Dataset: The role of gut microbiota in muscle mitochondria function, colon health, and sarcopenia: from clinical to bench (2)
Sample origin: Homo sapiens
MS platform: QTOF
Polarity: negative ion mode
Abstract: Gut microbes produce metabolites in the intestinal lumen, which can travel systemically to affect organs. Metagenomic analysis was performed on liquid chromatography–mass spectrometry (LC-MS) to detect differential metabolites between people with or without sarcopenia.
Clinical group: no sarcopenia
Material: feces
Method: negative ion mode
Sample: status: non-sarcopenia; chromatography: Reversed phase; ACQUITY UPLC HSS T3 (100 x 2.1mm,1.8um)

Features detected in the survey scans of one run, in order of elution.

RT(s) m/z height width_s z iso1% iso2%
411 227.129 3.4e2 3 - - -
412 225.926 1.3e3 44 - - -
412 245.895 6.0e2 18 - - -
412 218.876 4.4e2 18 - - -
412 369.227 3.8e2 7 - - -
412 391.212 8.0e2 14 - - -
412 216.880 5.8e2 26 - - -
412 521.346 5.1e2 40 - - -
412 145.865 3.2e2 7 - - -
413 520.327 8.9e2 3 - - -
413 155.144 7.3e2 28 - - -
413 379.187 4.5e2 2 - - -
413 407.279 1.5e3 11 1 27 -
413 417.321 8.4e2 48 - - -
413 353.232 4.4e2 24 - - -
414 141.017 1.0e3 17 - - -
414 211.946 3.8e2 16 - - -
414 399.274 3.1e2 9 - - -
414 222.830 3.0e2 13 - - -
414 311.185 5.9e2 3 - - -
414 357.173 5.0e2 10 - - -
415 243.899 1.4e3 26 - - -
415 471.241 1.6e3 5 1 28 -
415 353.171 8.3e2 3 - - -
415 290.175 8.2e2 3 - - -
415 187.134 5.4e2 6 - - -
415 193.816 3.6e2 14 - - -
416 391.284 1.2e3 5 - - -
416 479.300 7.3e2 6 - - -
416 197.904 5.6e2 47 - - -
416 391.179 4.2e2 7 - - -
416 455.263 2.3e2 3 - - -
416 59.015 8.2e2 77 - - -
416 198.907 4.2e2 29 - - -
416 210.949 4.0e2 12 - - -
416 529.324 3.6e2 9 - - -
417 241.793 4.8e2 24 - - -
417 211.000 3.1e2 7 - - -
417 194.956 3.0e2 8 - - -
417 427.264 2.9e2 4 - - -
417 448.306 9.7e2 3 - - -
417 548.182 4.9e2 2 - - -
417 270.975 2.9e2 5 - - -
417 468.302 2.8e2 9 - - -
418 465.320 7.6e2 4 - - -
418 243.791 2.9e2 11 - - -
419 554.323 3.6e2 13 - - -
420 146.966 1.2e3 76 - - -
420 618.225 3.1e2 2 - - -
420 770.862 2.3e2 4 - - -
421 553.319 8.9e2 13 - - -
421 410.229 7.1e2 6 - - -
421 425.247 4.1e2 3 - - -
421 405.263 1.0e3 3 - - -
422 157.123 1.6e3 38 - - -
422 239.164 5.5e2 4 - - -
422 377.232 4.8e2 21 - - -
422 279.158 4.6e2 2 - - -
423 101.002 3.6e2 4 - - -
423 527.311 2.8e2 13 - - -
423 659.328 2.4e2 3 - - -
423 255.065 8.9e2 3 - - -
423 485.308 5.5e2 28 - - -
423 385.237 5.2e2 2 - - -
423 375.216 4.6e2 3 - - -
423 495.367 4.0e2 2 - - -
423 461.252 3.7e2 14 - - -
423 768.860 2.5e2 4 - - -
424 269.175 5.4e2 5 - - -
424 650.214 4.8e2 3 - - -
424 587.219 4.0e2 3 - - -
424 157.087 3.6e2 5 - - -
424 515.302 3.4e2 15 - - -
424 498.287 1.2e3 4 1 35 -
424 427.261 1.0e3 3 - - -
424 319.165 4.4e2 9 - - -
424 489.284 3.7e2 16 - - -
424 411.236 3.3e2 6 - - -
425 509.309 1.1e3 34 - - -
425 407.279 8.5e2 3 - - -
425 591.317 7.5e2 6 - - -
425 449.325 6.2e2 4 - - -
425 634.218 5.7e2 6 - - -
425 429.258 3.5e2 2 - - -
425 511.362 6.7e2 10 - - -
425 487.318 6.0e2 14 - - -
425 470.275 3.9e2 3 - - -
426 317.174 7.6e2 3 - - -
426 512.325 5.1e2 20 - - -
426 513.339 4.3e2 68 - - -
426 477.320 6.8e2 11 - - -
426 82.954 5.6e2 19 - - -
426 492.302 3.5e2 7 - - -
426 397.258 3.4e2 13 - - -
426 435.238 2.7e2 9 - - -
427 487.270 2.8e2 4 - - -
427 423.273 9.6e2 27 - - -
427 327.216 4.2e2 5 - - -
428 491.300 1.1e3 11 - - -
428 629.309 1.0e3 5 1 45 -
428 691.308 7.0e2 5 - - -
428 289.155 6.0e2 3 - - -
428 259.182 4.8e2 4 - - -
428 384.177 3.8e2 2 - - -
428 641.316 3.6e2 2 - - -
428 538.343 2.9e2 5 - - -
428 680.324 1.6e3 4 1 36 -
428 673.307 1.1e3 4 1 46 -
428 483.294 8.9e2 47 - - -
428 709.340 7.7e2 3 - - -
428 829.435 7.5e2 4 1 46 42
428 625.323 7.4e2 4 - - -
428 756.189 6.7e2 3 - - -
428 514.337 5.8e2 9 - - -
428 689.301 5.0e2 3 - - -
428 141.868 4.4e2 11 - - -
428 549.342 4.1e2 5 - - -
428 678.308 3.8e2 3 - - -
429 153.868 1.7e3 8 - - -
429 693.315 1.5e3 3 1 32 -
429 643.333 5.0e2 3 - - -
429 558.326 3.3e2 10 - - -
429 759.285 3.0e2 3 - - -
429 511.325 1.5e3 21 - - -
429 155.865 1.2e3 9 - - -
429 393.227 1.1e3 15 1 24 -
429 758.186 5.1e2 4 - - -
429 590.230 3.7e2 2 - - -
430 410.230 1.2e3 3 1 29 -
430 530.331 7.8e2 3 1 40 -
430 580.294 3.9e2 3 - - -
430 157.863 2.8e2 4 - - -
430 356.171 7.2e2 4 - - -
430 503.310 3.3e2 2 - - -
430 467.337 3.0e2 2 - - -
430 515.300 2.7e2 5 - - -
431 293.175 1.5e3 4 1 24 -
431 494.317 3.4e2 35 - - -
432 513.288 7.4e2 6 - - -
432 473.286 4.3e2 4 - - -
432 487.270 3.4e2 3 - - -
432 223.134 1.5e3 3 - - -
432 573.436 3.9e2 2 - - -
433 565.282 1.1e3 5 1 40 -
433 783.573 8.5e2 2 - - -
433 439.269 8.3e2 23 - - -
433 533.357 5.4e2 3 - - -
433 395.242 5.4e2 33 - - -
433 512.326 5.4e2 40 - - -
433 486.267 4.3e2 10 - - -
433 193.816 4.1e2 5 - - -
433 471.324 3.7e2 3 - - -
433 540.315 2.9e2 5 - - -
433 197.962 2.8e2 6 - - -
433 493.314 1.2e3 44 - - -
433 550.110 1.2e3 4 1 31 91
433 485.256 9.0e2 4 - - -
433 471.272 8.2e2 4 - - -
433 447.274 5.6e2 26 - - -
433 476.262 4.7e2 3 - - -
433 257.176 4.5e2 7 - - -
433 547.256 4.0e2 3 - - -
433 161.914 2.9e2 4 - - -
433 405.229 2.7e2 3 - - -
433 533.310 2.6e2 4 - - -
434 449.252 1.1e3 4 1 32 -
434 474.246 9.6e2 4 - - -
434 539.356 8.0e2 19 1 35 -
434 537.340 6.6e2 20 - - -
434 571.222 6.4e2 2 - - -
434 447.228 6.4e2 4 - - -
434 469.314 5.6e2 33 - - -
434 571.179 4.6e2 3 - - -
434 510.311 3.7e2 25 - - -
434 417.227 3.2e2 8 - - -
434 553.205 3.1e2 2 - - -
434 556.311 3.1e2 7 - - -
434 315.217 8.1e2 3 - - -
434 450.291 3.3e2 2 - - -
434 550.232 3.3e2 4 - - -
434 537.229 3.2e2 2 - - -
435 407.279 1.2e3 3 - - -
435 422.100 7.3e2 3 - - -
435 470.275 5.3e2 2 - - -
435 379.247 4.4e2 34 - - -
435 393.276 3.9e2 8 - - -
435 445.256 2.9e2 3 - - -
435 443.254 5.1e2 2 - - -
436 303.195 7.1e2 2 - - -
436 201.025 5.1e2 18 - - -
436 269.248 3.7e2 14 - - -
436 364.938 3.0e2 9 - - -
437 210.949 4.1e2 4 - - -
437 143.867 3.9e2 16 - - -
437 172.884 3.4e2 10 - - -
437 573.436 3.9e2 2 - - -
437 198.907 3.8e2 8 - - -
438 397.167 2.9e2 4 - - -
438 225.926 1.0e3 16 - - -
438 311.222 7.7e2 5 - - -
438 243.791 3.5e2 9 - - -
439 955.968 5.3e2 208 - - -
439 417.228 2.7e2 2 - - -
439 770.862 2.7e2 3 - - -
440 213.149 1.7e3 41 - - -
440 450.321 1.1e3 3 - - -
440 426.277 6.9e2 2 - - -
440 245.895 5.9e2 8 - - -
440 195.933 5.5e2 16 - - -
440 170.887 4.2e2 10 - - -
440 218.876 5.0e2 11 - - -
440 445.295 3.9e2 3 - - -
440 241.181 3.6e2 18 - - -
441 194.928 4.4e2 9 - - -
441 449.325 2.6e2 3 - - -
441 473.218 3.6e2 2 - - -
442 613.142 5.3e2 3 - - -
442 768.862 2.7e2 8 - - -
442 549.194 9.3e2 3 1 36 -
442 222.952 9.2e2 28 - - -
442 441.284 7.5e2 9 - - -
442 627.210 5.8e2 2 - - -
442 377.233 3.0e2 5 - - -
443 387.253 8.5e2 4 - - -
443 703.225 4.7e2 2 - - -
443 173.012 2.8e2 4 - - -
443 315.253 6.7e2 4 - - -
443 528.315 5.2e2 6 - - -
443 690.161 5.1e2 2 - - -
443 447.310 4.6e2 5 - - -
444 674.208 3.2e2 2 - - -
444 456.209 2.7e2 2 - - -
444 482.286 7.0e2 3 - - -
444 278.135 4.6e2 2 - - -
445 618.224 1.3e3 4 1 35 -
445 465.320 1.3e3 4 1 26 -
445 658.216 8.9e2 3 - - -
445 413.165 8.7e2 3 - - -
445 671.205 6.2e2 3 - - -
445 698.103 5.3e2 3 - - -
445 709.140 5.2e2 2 - - -
445 700.101 4.6e2 2 - - -
445 636.233 6.3e2 3 - - -
445 595.220 4.5e2 2 - - -
446 982.987 1.7e3 639 - - -
446 554.343 8.3e2 3 1 49 -
447 473.287 9.3e2 11 - - -
447 805.557 6.8e2 3 - - -
447 511.233 6.0e2 10 - - -
447 555.222 4.7e2 4 - - -
447 525.290 3.3e2 3 - - -
447 535.324 3.1e2 6 - - -
447 634.219 6.5e2 7 1 43 -
447 491.209 6.0e2 3 - - -
447 703.225 5.3e2 2 - - -
447 451.240 4.4e2 8 - - -
447 511.273 4.3e2 18 - - -
447 451.304 3.8e2 10 - - -
448 294.129 1.1e3 3 - - -
448 487.271 6.9e2 10 - - -
448 674.208 5.5e2 3 - - -
448 485.310 4.4e2 13 - - -
448 360.192 4.4e2 3 - - -
448 552.247 4.1e2 2 - - -
448 507.295 3.4e2 10 - - -
448 515.302 2.6e2 4 - - -
448 605.228 5.1e2 2 - - -
449 529.212 1.4e3 3 1 31 -
449 394.181 1.2e3 3 - - -
449 592.208 9.9e2 3 - - -
449 402.149 9.7e2 2 - - -
449 376.099 9.5e2 2 - - -
449 493.351 5.1e2 2 - - -
449 578.142 4.2e2 2 - - -
449 558.326 3.3e2 7 - - -
450 446.140 6.6e2 2 - - -
450 195.933 3.8e2 3 - - -
450 197.963 3.8e2 17 - - -
450 399.183 2.8e2 3 - - -
451 407.243 2.8e2 7 - - -
451 313.237 4.4e2 4 - - -
452 625.358 1.1e3 4 1 36 -
452 436.245 3.6e2 2 - - -
452 516.148 6.4e2 4 - - -
452 556.120 5.6e2 5 - - -
452 573.195 5.2e2 7 - - -
452 518.146 4.4e2 3 - - -
452 688.353 4.4e2 3 - - -
452 364.938 3.4e2 39 - - -
452 98.957 3.2e2 9 - - -
452 621.472 2.9e2 2 - - -
453 424.245 1.5e3 3 - - -
453 491.210 1.3e3 2 - - -
453 449.243 1.2e3 5 1 31 -
453 805.556 1.0e3 3 1 55 -
453 512.282 5.4e2 10 - - -
453 555.222 4.9e2 3 - - -
453 549.275 4.5e2 9 - - -
453 137.892 3.7e2 9 - - -
453 450.293 3.6e2 7 - - -
453 513.287 3.6e2 31 - - -
453 193.816 3.1e2 7 - - -
454 161.914 4.4e2 14 - - -
454 766.535 9.2e2 2 - - -
454 466.121 7.7e2 3 - - -
454 430.145 5.1e2 3 - - -
455 434.265 9.9e2 3 1 40 -
455 436.336 9.2e2 4 - - -
455 499.327 5.6e2 2 - - -
455 488.237 9.9e2 3 - - -
455 387.253 5.8e2 3 - - -
455 185.154 3.0e2 8 - - -
456 239.129 1.3e3 3 - - -
456 371.236 7.3e2 3 - - -
456 441.284 6.3e2 10 - - -
456 195.139 5.6e2 2 - - -
456 198.907 3.3e2 3 - - -
456 514.337 4.7e2 2 - - -
456 195.933 4.5e2 2 - - -
456 210.999 3.3e2 3 - - -
457 194.927 3.5e2 2 - - -
457 169.159 6.0e2 26 - - -
457 176.837 3.9e2 10 - - -
457 117.020 3.7e2 29 - - -
458 419.243 6.3e2 19 - - -
458 587.219 6.2e2 3 - - -
458 427.304 3.7e2 5 - - -
458 407.243 3.5e2 2 - - -
458 605.228 9.0e2 3 1 45 -
458 451.304 8.7e2 16 - - -
458 428.247 7.2e2 4 - - -
458 243.790 4.3e2 37 - - -
458 172.884 4.0e2 33 - - -
458 447.274 3.3e2 3 - - -
458 145.865 2.9e2 4 - - -
459 495.330 1.7e3 13 - - -
459 447.227 1.3e3 5 1 29 50
459 161.914 1.1e3 4 - - -
459 218.877 7.7e2 4 - - -
459 571.179 6.8e2 5 - - -
459 170.888 6.4e2 6 - - -
459 143.868 4.4e2 9 - - -
459 488.284 4.3e2 4 - - -
459 880.484 3.9e2 3 - - -
459 535.323 3.6e2 7 - - -
459 463.306 3.3e2 3 - - -
459 554.104 3.0e2 3 - - -
459 545.207 1.7e3 3 1 30 -
459 550.110 1.3e3 4 1 20 79
459 609.214 9.4e2 3 - - -
459 216.880 8.2e2 8 - - -
459 514.143 8.0e2 3 - - -
459 410.176 7.9e2 2 - - -
459 487.199 5.6e2 2 - - -
459 453.197 4.7e2 2 - - -
459 608.203 4.6e2 2 - - -
459 468.271 4.6e2 3 - - -
459 983.990 4.0e2 47 - - -
459 397.171 3.4e2 2 - - -
459 543.332 3.1e2 4 - - -
459 494.318 2.8e2 4 - - -
460 541.161 1.5e3 3 1 30 -
460 537.331 5.7e2 19 - - -
460 509.219 5.0e2 5 - - -
460 671.234 4.5e2 3 - - -
460 558.325 4.0e2 15 - - -
460 479.335 3.1e2 11 - - -
460 485.324 1.5e3 4 1 30 -
460 574.172 7.5e2 3 - - -
460 519.330 4.5e2 26 - - -
460 178.834 4.4e2 9 - - -
460 402.150 4.4e2 2 - - -
460 541.372 3.7e2 2 - - -
461 485.257 8.9e2 6 1 46 -
461 497.345 5.4e2 37 - - -
461 471.327 3.3e2 4 - - -
461 141.868 3.0e2 3 - - -
461 471.272 8.6e2 7 - - -
461 496.334 4.7e2 50 - - -
461 550.232 3.2e2 2 - - -
461 97.931 3.2e2 5 - - -
462 547.256 3.4e2 5 - - -
462 60.988 3.1e2 3 - - -
462 803.470 6.7e2 3 - - -
462 469.310 6.6e2 9 - - -
462 507.325 3.1e2 3 - - -
463 98.956 3.6e2 8 - - -
463 487.336 2.8e2 5 - - -
463 59.015 1.5e3 4 - - -
463 529.212 8.5e2 4 - - -
463 592.208 5.9e2 4 1 49 -
463 671.147 4.5e2 2 - - -
463 198.907 3.5e2 6 - - -
463 101.002 3.4e2 4 - - -
463 696.393 3.1e2 3 - - -
463 194.927 3.0e2 3 - - -
464 349.214 4.3e2 4 - - -
464 454.279 4.2e2 2 - - -
464 215.165 3.0e2 9 - - -
464 634.888 3.1e2 3 - - -
